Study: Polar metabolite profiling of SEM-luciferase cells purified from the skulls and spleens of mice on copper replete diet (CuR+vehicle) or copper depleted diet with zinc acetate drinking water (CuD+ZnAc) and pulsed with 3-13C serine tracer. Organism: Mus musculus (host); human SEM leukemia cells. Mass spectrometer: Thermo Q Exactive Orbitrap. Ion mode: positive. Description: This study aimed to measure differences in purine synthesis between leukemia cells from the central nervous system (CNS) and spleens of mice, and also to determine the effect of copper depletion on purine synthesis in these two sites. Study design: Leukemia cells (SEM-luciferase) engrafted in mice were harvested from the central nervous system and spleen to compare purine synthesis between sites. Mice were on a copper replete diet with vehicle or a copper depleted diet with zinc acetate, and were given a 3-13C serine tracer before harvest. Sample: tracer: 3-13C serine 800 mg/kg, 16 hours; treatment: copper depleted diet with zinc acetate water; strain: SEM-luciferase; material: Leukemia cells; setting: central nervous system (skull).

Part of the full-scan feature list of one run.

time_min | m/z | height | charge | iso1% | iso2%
2.07 | 368.260 | 3.2e5 | - | - | -
2.07 | 314.184 | 3.2e5 | - | - | -
2.07 | 284.176 | 3.1e5 | - | - | -
2.07 | 446.270 | 2.8e5 | - | - | -
2.07 | 337.090 | 2.8e5 | - | - | -
2.07 | 191.142 | 2.5e5 | - | - | -
2.07 | 181.121 | 2.5e5 | - | - | -
2.09 | 192.137 | 5.7e5 | - | - | -
2.09 | 372.292 | 5.7e5 | - | - | -
2.09 | 504.308 | 4.4e5 | - | - | -
2.09 | 517.088 | 4.2e5 | - | - | -
2.09 | 269.130 | 3.7e5 | - | - | -
2.09 | 371.307 | 3.2e5 | - | - | -
2.09 | 326.240 | 2.9e5 | - | - | -
2.09 | 548.330 | 2.9e5 | - | - | -
2.09 | 116.106 | 2.6e5 | - | - | -
2.09 | 272.178 | 2.5e5 | - | - | -
2.11 | 275.223 | 9.4e5 | - | - | -
2.11 | 348.048 | 8.8e5 | - | - | -
2.11 | 236.043 | 5.7e5 | - | - | -
2.11 | 344.263 | 5.0e5 | - | - | -
2.11 | 328.096 | 4.7e5 | - | - | -
2.11 | 288.218 | 4.4e5 | - | - | -
2.11 | 286.192 | 4.3e5 | - | - | -
2.11 | 460.286 | 3.6e5 | - | - | -
2.11 | 427.070 | 3.6e5 | - | - | -
2.11 | 566.331 | 3.0e5 | - | - | -
2.11 | 166.158 | 2.9e5 | - | - | -
2.11 | 522.305 | 2.7e5 | - | - | -
2.11 | 577.380 | 2.5e5 | - | - | -
2.11 | 776.525 | 2.5e5 | - | - | -
2.13 | 225.193 | 5.5e5 | - | - | -
2.13 | 252.151 | 5.0e5 | - | - | -
2.13 | 184.169 | 4.1e5 | - | - | -
2.13 | 274.249 | 3.5e5 | - | - | -
2.15 | 445.026 | 7.7e5 | - | - | -
2.15 | 500.276 | 5.2e5 | - | - | -
2.15 | 250.172 | 5.1e5 | - | - | -
2.15 | 296.231 | 4.6e5 | - | - | -
2.15 | 243.093 | 3.8e5 | - | - | -
2.15 | 255.200 | 3.0e5 | - | - | -
2.15 | 370.276 | 2.8e5 | - | - | -
2.15 | 259.230 | 2.7e5 | - | - | -
2.15 | 186.148 | 2.5e5 | - | - | -
2.17 | 301.273 | 9.6e5 | - | - | -
2.17 | 237.165 | 8.1e5 | - | - | -
2.17 | 163.132 | 7.6e5 | - | - | -
2.17 | 517.272 | 6.1e5 | - | - | -
2.17 | 304.288 | 4.5e5 | - | - | -
2.17 | 233.074 | 3.9e5 | - | - | -
2.17 | 619.130 | 3.8e5 | - | - | -
2.17 | 402.211 | 3.8e5 | - | - | -
2.17 | 211.094 | 3.2e5 | - | - | -
2.17 | 240.155 | 3.1e5 | - | - | -
2.17 | 329.230 | 3.0e5 | - | - | -
2.17 | 203.061 | 2.8e5 | - | - | -
2.17 | 446.234 | 2.4e5 | - | - | -
2.17 | 210.183 | 2.2e5 | - | - | -
2.19 | 847.223 | 8.8e5 | 1 | 43 | -
2.19 | 216.156 | 7.0e5 | - | - | -
2.19 | 242.170 | 6.7e5 | - | - | -
2.19 | 372.240 | 6.2e5 | - | - | -
2.19 | 371.208 | 5.8e5 | - | - | -
2.19 | 258.162 | 5.1e5 | - | - | -
2.19 | 261.209 | 4.8e5 | - | - | -
2.19 | 123.080 | 4.7e5 | - | - | -
2.19 | 416.263 | 4.6e5 | - | - | -
2.19 | 456.254 | 4.4e5 | - | - | -
2.19 | 303.215 | 4.4e5 | - | - | -
2.19 | 243.200 | 4.2e5 | - | - | -
2.19 | 219.054 | 4.0e5 | - | - | -
2.19 | 240.227 | 3.6e5 | - | - | -
2.19 | 316.234 | 3.4e5 | - | - | -
2.19 | 310.099 | 3.2e5 | - | - | -
2.19 | 287.223 | 3.2e5 | - | - | -
2.19 | 170.153 | 3.1e5 | - | - | -
2.19 | 337.315 | 2.8e5 | - | - | -
2.19 | 316.209 | 2.7e5 | - | - | -
2.19 | 506.224 | 2.5e5 | - | - | -
2.19 | 411.200 | 2.5e5 | - | - | -
2.19 | 246.164 | 2.5e5 | - | - | -
2.19 | 197.153 | 2.5e5 | - | - | -
2.19 | 816.617 | 2.4e5 | - | - | -
2.19 | 225.145 | 2.0e5 | - | - | -
2.21 | 193.143 | 7.9e5 | - | - | -
2.21 | 180.101 | 6.4e5 | - | - | -
2.21 | 384.203 | 5.2e5 | - | - | -
2.21 | 238.197 | 5.2e5 | - | - | -
2.21 | 313.955 | 3.8e5 | - | - | -
2.21 | 155.106 | 3.5e5 | - | - | -
2.21 | 412.232 | 3.4e5 | - | - | -
2.21 | 109.101 | 3.2e5 | - | - | -
2.21 | 228.155 | 2.9e5 | - | - | -
2.21 | 244.148 | 2.8e5 | - | - | -
2.21 | 202.143 | 2.5e5 | - | - | -
2.21 | 214.142 | 2.4e5 | - | - | -
2.25 | 288.207 | 9.3e5 | - | - | -
2.25 | 184.132 | 3.8e5 | - | - | -
2.25 | 325.956 | 3.5e5 | - | - | -
2.25 | 183.101 | 2.2e5 | - | - | -
2.27 | 283.020 | 7.0e5 | - | - | -
2.27 | 195.076 | 5.7e5 | - | - | -
2.27 | 156.138 | 5.0e5 | - | - | -
2.27 | 224.080 | 4.6e5 | - | - | -
2.27 | 211.043 | 3.5e5 | - | - | -
2.27 | 194.117 | 2.6e5 | - | - | -
2.27 | 305.145 | 2.3e5 | - | - | -
2.29 | 310.237 | 4.6e5 | - | - | -
2.29 | 245.948 | 3.2e5 | - | - | -
2.29 | 188.175 | 2.7e5 | - | - | -
2.30 | 135.101 | 4.6e5 | - | - | -
2.30 | 186.112 | 2.2e5 | - | - | -
2.30 | 328.991 | 2.1e5 | - | - | -
2.30 | 512.382 | 2.0e5 | - | - | -
2.30 | 87.623 | 2.0e5 | - | - | -
2.32 | 410.352 | 7.3e5 | - | - | -
2.32 | 208.014 | 6.5e5 | - | - | -
2.32 | 274.266 | 3.8e5 | - | - | -
2.32 | 461.181 | 2.8e5 | - | - | -
2.32 | 489.060 | 2.8e5 | - | - | -
2.32 | 413.371 | 2.6e5 | - | - | -
2.32 | 702.505 | 2.3e5 | - | - | -
2.32 | 736.543 | 2.2e5 | - | - | -
2.32 | 267.188 | 2.2e5 | - | - | -
2.32 | 146.164 | 1.8e5 | - | - | -
2.32 | 860.585 | 1.8e5 | - | - | -
2.32 | 269.203 | 1.8e5 | - | - | -
2.32 | 90.066 | 1.7e5 | - | - | -
2.34 | 137.082 | 8.7e5 | - | - | -
2.34 | 181.108 | 2.9e5 | - | - | -
2.34 | 114.110 | 2.2e5 | - | - | -
2.34 | 443.015 | 2.1e5 | - | - | -
2.34 | 462.940 | 1.9e5 | - | - | -
2.36 | 97.076 | 8.8e5 | - | - | -
2.36 | 196.096 | 6.5e5 | - | - | -
2.36 | 215.975 | 5.9e5 | - | - | -
2.36 | 217.101 | 5.8e5 | - | - | -
2.36 | 174.148 | 5.4e5 | - | - | -
2.36 | 308.941 | 5.2e5 | - | - | -
2.36 | 261.123 | 5.2e5 | - | - | -
2.36 | 176.139 | 4.9e5 | - | - | -
2.36 | 314.169 | 4.5e5 | - | - | -
2.36 | 247.160 | 3.1e5 | - | - | -
2.36 | 152.070 | 3.0e5 | - | - | -
2.36 | 870.967 | 2.9e5 | - | - | -
2.36 | 125.107 | 2.6e5 | - | - | -
2.36 | 158.117 | 2.3e5 | - | - | -
2.36 | 442.338 | 2.2e5 | - | - | -
2.36 | 396.177 | 2.2e5 | - | - | -
2.36 | 470.940 | 2.0e5 | - | - | -
2.36 | 836.515 | 1.7e5 | - | - | -
2.38 | 212.147 | 7.7e5 | - | - | -
2.38 | 156.080 | 4.2e5 | - | - | -
2.38 | 133.085 | 3.3e5 | - | - | -
2.38 | 112.075 | 2.3e5 | - | - | -
2.40 | 123.040 | 2.6e5 | - | - | -
2.40 | 158.096 | 2.4e5 | - | - | -
2.40 | 356.263 | 2.2e5 | - | - | -
2.40 | 754.504 | 2.0e5 | - | - | -
2.42 | 198.127 | 6.8e5 | - | - | -
2.44 | 227.172 | 3.3e5 | - | - | -
2.46 | 190.097 | 5.9e5 | - | - | -
2.46 | 366.056 | 5.8e5 | - | - | -
2.46 | 483.034 | 3.5e5 | - | - | -
2.46 | 730.540 | 3.1e5 | - | - | -
2.46 | 818.606 | 2.8e5 | - | - | -
2.46 | 172.152 | 2.8e5 | - | - | -
2.46 | 781.524 | 2.8e5 | - | - | -
2.46 | 793.525 | 2.4e5 | - | - | -
2.46 | 538.486 | 2.3e5 | - | - | -
2.46 | 771.538 | 2.3e5 | - | - | -
2.46 | 791.594 | 2.3e5 | - | - | -
2.46 | 258.199 | 2.2e5 | - | - | -
2.46 | 71.938 | 2.1e5 | - | - | -
2.46 | 778.541 | 2.1e5 | - | - | -
2.46 | 193.001 | 1.9e5 | - | - | -
2.46 | 254.102 | 1.9e5 | - | - | -
2.48 | 475.045 | 5.6e5 | - | - | -
2.48 | 246.236 | 4.1e5 | - | - | -
2.48 | 443.279 | 3.3e5 | - | - | -
2.48 | 429.264 | 2.8e5 | - | - | -
2.48 | 731.573 | 2.3e5 | - | - | -
2.48 | 621.406 | 1.9e5 | - | - | -
2.48 | 563.231 | 1.8e5 | - | - | -
2.50 | 614.449 | 2.5e5 | - | - | -
2.50 | 172.096 | 2.4e5 | - | - | -
2.50 | 116.106 | 2.4e5 | - | - | -
2.50 | 426.346 | 2.2e5 | - | - | -
2.50 | 533.354 | 1.9e5 | - | - | -
2.50 | 103.131 | 1.6e5 | - | - | -
2.52 | 284.925 | 6.7e5 | - | - | -
2.52 | 514.898 | 3.8e5 | - | - | -
2.52 | 124.075 | 3.6e5 | - | - | -
2.52 | 369.219 | 2.8e5 | - | - | -
2.52 | 184.169 | 2.3e5 | - | - | -
2.52 | 240.191 | 2.1e5 | - | - | -
2.52 | 332.135 | 2.1e5 | - | - | -
2.52 | 191.142 | 2.0e5 | - | - | -
2.52 | 112.039 | 1.8e5 | - | - | -
2.53 | 87.091 | 1.0e6 | - | - | -
2.53 | 103.086 | 7.6e5 | - | - | -
2.53 | 298.174 | 3.6e5 | - | - | -
2.53 | 181.025 | 2.5e5 | - | - | -
2.53 | 142.097 | 2.3e5 | - | - | -
2.53 | 438.195 | 1.9e5 | - | - | -
2.55 | 170.117 | 7.8e5 | - | - | -
2.55 | 253.122 | 4.7e5 | - | - | -
2.55 | 173.078 | 4.7e5 | - | - | -
2.55 | 233.181 | 2.5e5 | - | - | -
2.57 | 196.153 | 6.9e5 | - | - | -
2.57 | 119.081 | 4.9e5 | - | - | -
2.57 | 89.059 | 4.1e5 | - | - | -
2.57 | 218.208 | 2.1e5 | - | - | -
2.57 | 152.106 | 2.0e5 | - | - | -
2.57 | 303.235 | 1.8e5 | - | - | -
2.59 | 436.316 | 1.8e5 | - | - | -
2.59 | 87.623 | 1.4e5 | - | - | -
2.61 | 188.127 | 3.6e5 | - | - | -
2.61 | 489.332 | 2.2e5 | - | - | -
2.61 | 395.377 | 2.1e5 | - | - | -
2.61 | 337.315 | 2.1e5 | - | - | -
2.61 | 304.200 | 1.9e5 | - | - | -
2.63 | 504.857 | 7.1e5 | - | - | -
2.63 | 298.085 | 5.9e5 | - | - | -
2.63 | 355.965 | 3.3e5 | - | - | -
2.63 | 100.075 | 3.2e5 | - | - | -
2.63 | 793.526 | 1.8e5 | - | - | -
2.63 | 675.643 | 1.8e5 | - | - | -
2.63 | 429.363 | 1.5e5 | - | - | -
2.65 | 125.082 | 9.1e5 | - | - | -
2.65 | 168.112 | 8.7e5 | - | - | -
2.65 | 166.097 | 8.6e5 | - | - | -
2.65 | 138.102 | 8.4e5 | - | - | -
2.65 | 165.113 | 8.1e5 | - | - | -
2.65 | 202.108 | 7.8e5 | - | - | -
2.65 | 126.066 | 6.1e5 | - | - | -
2.65 | 153.113 | 4.3e5 | - | - | -
2.65 | 111.055 | 4.2e5 | - | - | -
2.65 | 142.122 | 3.8e5 | - | - | -
2.65 | 243.093 | 2.4e5 | - | - | -
2.65 | 290.259 | 1.9e5 | - | - | -
2.65 | 159.157 | 1.8e5 | - | - | -
2.67 | 115.086 | 9.7e5 | - | - | -
2.67 | 110.071 | 9.7e5 | - | - | -
2.67 | 125.070 | 8.9e5 | - | - | -
2.67 | 152.081 | 8.8e5 | - | - | -
2.67 | 170.092 | 7.9e5 | - | - | -
2.67 | 221.107 | 7.8e5 | - | - | -
2.67 | 190.108 | 7.5e5 | - | - | -
2.67 | 127.086 | 7.2e5 | - | - | -
2.67 | 126.102 | 6.6e5 | - | - | -
2.67 | 177.112 | 6.5e5 | - | - | -
2.67 | 204.122 | 4.4e5 | - | - | -
2.67 | 95.060 | 4.0e5 | - | - | -
2.67 | 104.107 | 3.3e5 | - | - | -
2.67 | 270.147 | 2.9e5 | - | - | -
2.67 | 234.072 | 2.9e5 | - | - | -
2.67 | 159.148 | 2.7e5 | - | - | -
2.67 | 371.209 | 1.8e5 | - | - | -
2.69 | 208.152 | 5.9e5 | - | - | -
2.69 | 456.891 | 2.9e5 | - | - | -
2.69 | 247.167 | 2.4e5 | - | - | -
2.69 | 117.102 | 2.2e5 | - | - | -
2.69 | 237.191 | 1.9e5 | - | - | -
2.69 | 230.243 | 1.8e5 | - | - | -
2.69 | 517.088 | 1.8e5 | - | - | -
2.73 | 254.154 | 3.6e5 | - | - | -
2.73 | 831.410 | 2.3e5 | - | - | -
2.75 | 155.081 | 8.9e5 | - | - | -
2.75 | 488.859 | 4.5e5 | - | - | -
2.75 | 283.069 | 1.9e5 | - | - | -
2.76 | 723.479 | 2.1e5 | - | - | -
2.76 | 445.026 | 1.7e5 | - | - | -
2.78 | 126.054 | 2.6e5 | - | - | -
2.78 | 229.150 | 2.3e5 | - | - | -
2.78 | 154.049 | 2.3e5 | - | - | -
2.78 | 778.542 | 2.2e5 | - | - | -
2.78 | 932.804 | 1.6e5 | - | - | -
2.80 | 505.948 | 4.1e5 | - | - | -
2.80 | 894.823 | 3.7e5 | - | - | -
2.80 | 244.148 | 2.7e5 | - | - | -
2.80 | 474.881 | 2.6e5 | - | - | -
2.80 | 776.526 | 2.0e5 | - | - | -
2.80 | 502.011 | 1.9e5 | - | - | -
2.80 | 136.021 | 1.7e5 | - | - | -
2.82 | 910.822 | 6.8e5 | 1 | 42 | 41
2.82 | 486.975 | 4.4e5 | - | - | -
2.82 | 128.070 | 2.6e5 | - | - | -
2.82 | 882.845 | 2.6e5 | - | - | -
2.82 | 422.955 | 2.4e5 | - | - | -
2.82 | 165.047 | 2.0e5 | - | - | -
2.82 | 240.065 | 1.9e5 | - | - | -
2.82 | 916.805 | 1.8e5 | - | - | -
2.82 | 505.381 | 1.8e5 | - | - | -
2.82 | 772.551 | 1.7e5 | - | - | -
2.84 | 461.332 | 2.2e5 | - | - | -
2.84 | 355.324 | 1.9e5 | - | - | -
2.86 | 153.065 | 3.7e5 | - | - | -
2.86 | 188.091 | 2.7e5 | - | - | -
2.86 | 518.223 | 1.9e5 | - | - | -
2.88 | 85.076 | 7.9e5 | - | - | -
2.88 | 905.866 | 6.3e5 | 1 | 36 | 34
2.88 | 193.107 | 6.2e5 | - | - | -
2.88 | 234.130 | 4.1e5 | - | - | -
2.88 | 165.076 | 4.0e5 | - | - | -
2.88 | 103.086 | 3.2e5 | - | - | -
2.88 | 884.832 | 2.9e5 | - | - | -
2.88 | 192.086 | 2.3e5 | - | - | -
2.88 | 247.160 | 2.3e5 | - | - | -
2.88 | 896.820 | 2.2e5 | - | - | -
2.88 | 227.100 | 2.1e5 | - | - | -
2.88 | 796.552 | 1.7e5 | - | - | -
2.88 | 326.364 | 1.7e5 | - | - | -
2.90 | 136.086 | 8.8e5 | - | - | -
2.90 | 166.097 | 7.3e5 | - | - | -
2.90 | 498.849 | 6.9e5 | - | - | -
2.90 | 209.100 | 6.3e5 | - | - | -
2.90 | 110.071 | 6.3e5 | - | - | -
2.90 | 117.065 | 6.2e5 | - | - | -
2.90 | 155.092 | 6.1e5 | - | - | -
2.90 | 167.092 | 5.8e5 | - | - | -
2.90 | 152.081 | 5.8e5 | - | - | -
2.90 | 175.097 | 5.5e5 | - | - | -
2.90 | 156.076 | 5.4e5 | - | - | -
2.90 | 279.049 | 5.3e5 | - | - | -
2.90 | 138.066 | 5.1e5 | - | - | -
2.90 | 232.114 | 5.1e5 | - | - | -
2.90 | 231.079 | 5.0e5 | - | - | -
2.90 | 191.092 | 4.6e5 | - | - | -
2.90 | 126.066 | 4.6e5 | - | - | -
2.90 | 148.086 | 4.4e5 | - | - | -
2.90 | 126.102 | 4.3e5 | - | - | -
2.90 | 261.123 | 4.3e5 | - | - | -
2.90 | 138.102 | 4.3e5 | - | - | -
2.90 | 164.081 | 3.8e5 | - | - | -
2.90 | 202.107 | 3.8e5 | - | - | -
2.90 | 176.092 | 3.7e5 | - | - | -
2.90 | 206.101 | 3.5e5 | - | - | -
2.90 | 160.132 | 3.3e5 | - | - | -
2.90 | 239.135 | 3.3e5 | - | - | -
2.90 | 141.065 | 3.3e5 | - | - | -
2.90 | 480.919 | 3.2e5 | - | - | -
2.90 | 148.096 | 2.6e5 | - | - | -
2.90 | 203.061 | 2.5e5 | - | - | -
2.90 | 156.101 | 2.1e5 | - | - | -
2.90 | 385.029 | 2.1e5 | - | - | -
2.90 | 124.039 | 2.0e5 | - | - | -
2.92 | 199.983 | 3.4e5 | - | - | -
2.92 | 468.360 | 2.7e5 | - | - | -
2.92 | 222.218 | 2.1e5 | - | - | -
2.92 | 132.065 | 1.9e5 | - | - | -
2.92 | 384.291 | 1.9e5 | - | - | -
2.94 | 523.921 | 4.7e5 | - | - | -
2.94 | 877.889 | 2.4e5 | - | - | -
2.94 | 461.181 | 2.1e5 | - | - | -
2.94 | 445.902 | 2.1e5 | - | - | -
2.94 | 156.065 | 1.9e5 | - | - | -
2.96 | 445.993 | 5.2e5 | - | - | -
2.96 | 111.493 | 2.6e5 | - | - | -
2.96 | 450.875 | 2.6e5 | - | - | -
2.96 | 718.540 | 2.4e5 | - | - | -
2.96 | 506.224 | 2.2e5 | - | - | -
2.96 | 752.374 | 2.1e5 | - | - | -
2.96 | 781.561 | 1.9e5 | - | - | -
2.96 | 85.028 | 1.7e5 | - | - | -
2.98 | 139.050 | 3.3e5 | - | - | -
2.99 | 137.070 | 4.8e5 | - | - | -
2.99 | 232.162 | 3.4e5 | - | - | -
2.99 | 233.147 | 2.4e5 | - | - | -
2.99 | 772.551 | 2.1e5 | - | - | -
2.99 | 752.485 | 2.1e5 | - | - | -
2.99 | 299.150 | 2.0e5 | - | - | -
2.99 | 556.408 | 2.0e5 | - | - | -
2.99 | 116.106 | 1.9e5 | - | - | -
2.99 | 788.512 | 1.8e5 | - | - | -
2.99 | 377.244 | 1.6e5 | - | - | -
2.99 | 327.187 | 1.6e5 | - | - | -
2.99 | 627.500 | 1.6e5 | - | - | -
3.01 | 97.076 | 8.3e5 | - | - | -
3.01 | 139.086 | 4.7e5 | - | - | -
3.01 | 121.039 | 4.6e5 | - | - | -
3.01 | 213.085 | 4.2e5 | - | - | -
3.01 | 217.101 | 3.7e5 | - | - | -
3.01 | 621.406 | 2.7e5 | - | - | -
3.01 | 577.380 | 2.5e5 | - | - | -
3.01 | 445.702 | 2.2e5 | - | - | -
3.01 | 448.337 | 1.8e5 | - | - | -
3.01 | 774.604 | 1.8e5 | - | - | -
3.01 | 793.525 | 1.7e5 | - | - | -
3.01 | 237.191 | 1.7e5 | - | - | -
3.01 | 159.157 | 1.6e5 | - | - | -
3.03 | 202.179 | 9.9e5 | - | - | -
3.03 | 258.072 | 8.6e5 | - | - | -
3.03 | 844.407 | 7.5e5 | 1 | 60 | 25
3.03 | 843.917 | 5.2e5 | - | - | -
3.03 | 557.161 | 3.3e5 | - | - | -
3.03 | 702.506 | 2.8e5 | - | - | -
3.03 | 193.001 | 2.7e5 | - | - | -
3.03 | 240.097 | 2.6e5 | - | - | -
3.03 | 852.860 | 2.2e5 | - | - | -
